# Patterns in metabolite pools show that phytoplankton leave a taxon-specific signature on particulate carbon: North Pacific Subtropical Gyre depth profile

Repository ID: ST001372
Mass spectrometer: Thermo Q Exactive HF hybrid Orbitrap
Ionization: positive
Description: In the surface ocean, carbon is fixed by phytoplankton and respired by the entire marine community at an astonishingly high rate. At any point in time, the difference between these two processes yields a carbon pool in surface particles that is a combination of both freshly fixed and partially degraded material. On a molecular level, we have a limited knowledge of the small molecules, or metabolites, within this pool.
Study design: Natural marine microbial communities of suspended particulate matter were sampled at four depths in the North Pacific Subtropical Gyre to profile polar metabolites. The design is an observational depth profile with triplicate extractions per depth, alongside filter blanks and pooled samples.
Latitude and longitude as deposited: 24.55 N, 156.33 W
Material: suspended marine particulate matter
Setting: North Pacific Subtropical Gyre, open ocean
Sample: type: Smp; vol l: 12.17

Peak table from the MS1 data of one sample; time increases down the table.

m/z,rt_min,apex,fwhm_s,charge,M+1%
202.180,0.91,6.5e5,2,-,-
137.059,0.91,2.3e5,1,-,-
116.053,0.91,1.7e5,3,-,-
209.127,0.91,1.4e5,3,-,-
195.129,0.91,1.4e5,3,-,-
147.594,0.91,1.1e5,1,-,-
101.053,0.91,7.1e4,4,-,-
370.742,0.91,6.5e4,6,-,-
288.203,0.92,3.1e5,2,-,-
280.674,0.92,9.9e4,3,-,-
120.081,0.92,7.7e4,2,-,-
325.089,0.93,4.7e5,2,-,-
220.032,0.93,4.6e5,2,-,-
219.072,0.93,2.8e5,1,-,-
236.009,0.93,1.8e5,1,-,-
267.962,0.93,1.5e5,2,-,-
277.036,0.93,1.5e5,1,-,-
269.959,0.93,1.3e5,2,-,-
200.121,0.93,1.2e5,2,-,-
260.161,0.93,9.5e4,4,-,-
157.085,0.93,9.1e4,4,-,-
178.059,0.93,8.6e4,9,-,-
267.014,0.93,7.9e4,8,-,-
308.763,0.93,6.3e4,6,-,-
196.155,0.93,6.3e5,2,-,-
224.078,0.93,4.1e5,2,-,-
261.058,0.93,3.7e5,2,-,-
189.053,0.93,3.5e5,1,-,-
190.013,0.93,3.3e5,2,-,-
227.082,0.93,3.2e5,2,-,-
232.061,0.93,2.7e5,2,-,-
154.072,0.93,2.7e5,2,-,-
107.550,0.93,2.3e5,2,-,-
231.998,0.93,2.1e5,3,-,-
168.123,0.93,2.1e5,2,-,-
135.030,0.93,2.1e5,2,-,-
189.005,0.93,2.1e5,2,-,-
95.546,0.93,1.7e5,14,-,-
204.066,0.93,1.5e5,2,-,-
238.042,0.93,1.5e5,1,-,-
167.023,0.93,1.4e5,2,-,-
186.149,0.93,1.4e5,2,-,-
175.036,0.93,1.4e5,2,-,-
347.915,0.93,1.4e5,1,-,-
202.057,0.93,1.2e5,1,-,-
186.055,0.93,1.1e5,1,-,-
184.047,0.93,1.1e5,1,-,-
202.033,0.93,1.0e5,1,-,-
223.057,0.93,9.7e4,1,-,-
126.006,0.93,8.6e4,8,-,-
193.974,0.93,8.4e4,3,-,-
408.703,0.93,6.7e4,6,-,-
257.985,0.93,6.6e4,4,-,-
198.149,0.94,2.7e5,2,-,-
158.964,0.94,8.5e4,7,-,-
219.134,0.94,7.6e4,2,-,-
247.956,0.94,7.1e4,4,-,-
244.014,0.94,6.6e4,1,-,-
104.031,0.94,1.5e5,42,-,-
214.057,0.94,1.0e5,2,-,-
187.058,0.94,9.7e4,1,-,-
138.028,0.94,9.6e4,17,-,-
252.163,0.95,3.3e5,2,-,-
196.046,0.95,2.5e5,2,-,-
256.176,0.95,1.6e5,2,-,-
242.051,0.95,1.4e5,2,-,-
198.996,0.95,1.3e5,2,-,-
177.014,0.95,1.3e5,1,-,-
212.023,0.95,9.3e4,1,-,-
167.549,0.95,9.1e4,11,-,-
249.074,0.95,8.2e4,1,-,-
225.926,0.95,7.5e4,10,-,-
438.160,0.95,3.8e5,2,-,-
181.072,0.95,2.9e5,19,-,-
114.559,0.95,2.5e5,46,-,-
237.072,0.95,1.6e5,2,-,-
219.577,0.95,1.5e5,2,-,-
248.080,0.95,1.2e5,1,-,-
494.089,0.95,8.5e4,2,-,-
154.014,0.95,7.7e4,5,-,-
256.954,0.95,7.2e4,1,-,-
123.056,0.96,7.0e5,2,-,-
450.139,0.96,5.0e5,2,-,-
436.145,0.96,4.4e5,2,-,-
165.070,0.96,2.9e5,21,-,-
239.083,0.96,2.3e5,2,-,-
448.168,0.96,2.1e5,2,-,-
452.136,0.96,1.7e5,2,-,-
240.109,0.96,1.6e5,3,-,-
189.124,0.96,1.4e5,3,-,-
254.156,0.96,1.1e5,3,-,-
208.994,0.96,8.9e4,13,-,-
219.892,0.96,8.5e4,16,-,-
101.108,0.96,7.5e4,4,-,-
472.121,0.96,6.1e4,1,-,-
238.094,0.96,3.5e5,2,-,-
228.080,0.96,1.5e5,2,-,-
102.533,0.96,1.1e5,13,-,-
247.072,0.96,1.0e5,1,-,-
496.087,0.96,8.3e4,2,-,-
